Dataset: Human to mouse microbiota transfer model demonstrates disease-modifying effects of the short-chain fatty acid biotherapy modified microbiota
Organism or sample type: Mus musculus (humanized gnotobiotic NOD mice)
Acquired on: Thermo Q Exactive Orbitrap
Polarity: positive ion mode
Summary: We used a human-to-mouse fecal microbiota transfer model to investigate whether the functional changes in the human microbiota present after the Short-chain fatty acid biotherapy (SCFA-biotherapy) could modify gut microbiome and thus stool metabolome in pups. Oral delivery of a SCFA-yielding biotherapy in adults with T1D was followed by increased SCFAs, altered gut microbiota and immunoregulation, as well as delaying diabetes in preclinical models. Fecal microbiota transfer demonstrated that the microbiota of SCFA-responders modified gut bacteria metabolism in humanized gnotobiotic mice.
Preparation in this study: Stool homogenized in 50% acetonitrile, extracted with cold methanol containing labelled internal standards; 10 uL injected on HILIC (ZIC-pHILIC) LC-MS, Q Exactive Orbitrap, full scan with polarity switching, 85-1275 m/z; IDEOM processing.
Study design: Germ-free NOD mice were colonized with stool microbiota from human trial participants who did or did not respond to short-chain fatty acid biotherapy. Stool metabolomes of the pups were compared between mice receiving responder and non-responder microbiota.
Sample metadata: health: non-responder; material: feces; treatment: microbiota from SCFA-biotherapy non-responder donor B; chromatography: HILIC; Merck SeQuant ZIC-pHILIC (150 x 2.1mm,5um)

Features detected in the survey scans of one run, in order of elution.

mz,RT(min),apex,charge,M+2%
209.093,9.89,1.1e6,-,-
131.049,9.91,2.5e6,-,-
232.130,9.91,2.4e6,-,-
336.129,9.91,2.3e6,-,-
309.107,9.91,1.3e6,-,-
243.107,9.91,1.3e6,-,-
129.105,9.92,4.0e6,-,-
392.182,9.92,3.7e6,1,-
126.066,9.92,3.5e6,-,-
542.343,9.92,1.6e6,-,-
103.054,9.94,3.0e6,-,-
149.060,9.94,2.6e6,-,-
383.182,9.94,2.4e6,-,-
421.307,9.94,1.7e6,-,-
227.128,9.94,1.2e6,-,-
402.176,9.94,1.2e6,-,-
469.264,9.94,1.2e6,-,-
437.193,9.94,1.1e6,-,-
309.181,9.95,3.5e6,-,-
291.120,9.95,1.2e6,-,-
175.123,9.97,5.1e6,-,-
444.187,9.97,2.3e6,-,-
468.260,9.97,2.3e6,-,-
332.170,9.97,1.5e6,-,-
219.114,9.97,1.5e6,-,-
207.080,9.97,1.3e6,-,-
277.117,9.98,4.2e6,-,-
237.160,9.98,4.0e6,-,-
206.066,9.98,3.9e6,-,-
311.160,9.98,3.6e6,-,-
541.340,9.98,3.3e6,-,-
358.163,9.98,2.7e6,-,-
214.119,9.98,2.4e6,-,-
183.077,9.98,1.9e6,-,-
282.134,9.98,1.7e6,-,-
423.179,9.98,1.3e6,-,-
355.186,9.98,1.2e6,-,-
167.083,10.00,3.3e6,-,-
270.110,10.00,2.9e6,-,-
415.174,10.00,1.3e6,-,-
389.240,10.00,1.2e6,-,-
195.124,10.00,1.1e6,-,-
370.170,10.01,4.7e6,-,-
148.112,10.01,2.1e6,-,-
230.994,10.01,1.9e6,-,-
252.976,10.01,1.4e6,-,-
379.193,10.01,1.3e6,-,-
198.113,10.01,1.2e6,-,-
426.224,10.03,3.8e6,1,-
381.166,10.03,2.5e6,-,-
190.098,10.03,2.4e6,-,-
415.180,10.03,1.7e6,-,-
208.083,10.03,1.6e6,-,-
313.116,10.03,1.6e6,-,-
208.061,10.03,1.3e6,-,-
397.162,10.04,1.5e6,-,-
172.108,10.04,1.3e6,-,-
217.155,10.04,1.1e6,-,-
239.139,10.06,2.8e6,-,-
359.266,10.06,2.8e6,-,-
129.055,10.06,1.4e6,-,-
450.161,10.06,1.3e6,-,-
335.096,10.06,1.3e6,-,-
432.151,10.06,1.2e6,-,-
199.108,10.07,2.0e6,-,-
367.164,10.07,1.9e6,-,-
354.167,10.07,1.4e6,-,-
229.144,10.07,1.2e6,-,-
458.215,10.07,1.1e6,-,-
380.134,10.09,2.8e6,-,-
378.119,10.09,1.9e6,-,-
266.124,10.09,1.8e6,-,-
338.145,10.09,1.3e6,-,-
255.108,10.09,1.3e6,-,-
137.027,10.09,1.3e6,-,-
201.124,10.09,1.2e6,-,-
214.091,10.09,1.1e6,-,-
319.151,10.10,2.5e6,-,-
201.096,10.10,2.0e6,-,-
353.135,10.10,1.4e6,-,-
195.087,10.10,1.3e6,-,-
401.203,10.10,1.1e6,-,-
238.094,10.12,4.4e6,-,-
304.166,10.12,4.3e6,-,-
186.113,10.12,2.2e6,-,-
191.111,10.12,1.5e6,-,-
395.181,10.12,1.5e6,-,-
205.071,10.12,1.3e6,-,-
138.044,10.12,1.3e6,-,-
234.077,10.12,1.2e6,-,-
243.087,10.13,5.0e6,-,-
224.114,10.13,3.5e6,-,-
300.157,10.13,2.9e6,-,-
485.252,10.13,1.3e6,-,-
504.170,10.15,1.8e6,-,-
355.150,10.15,1.6e6,-,-
324.192,10.15,1.1e6,-,-
307.132,10.16,5.4e6,-,-
159.028,10.16,2.2e6,-,-
200.129,10.16,2.1e6,-,-
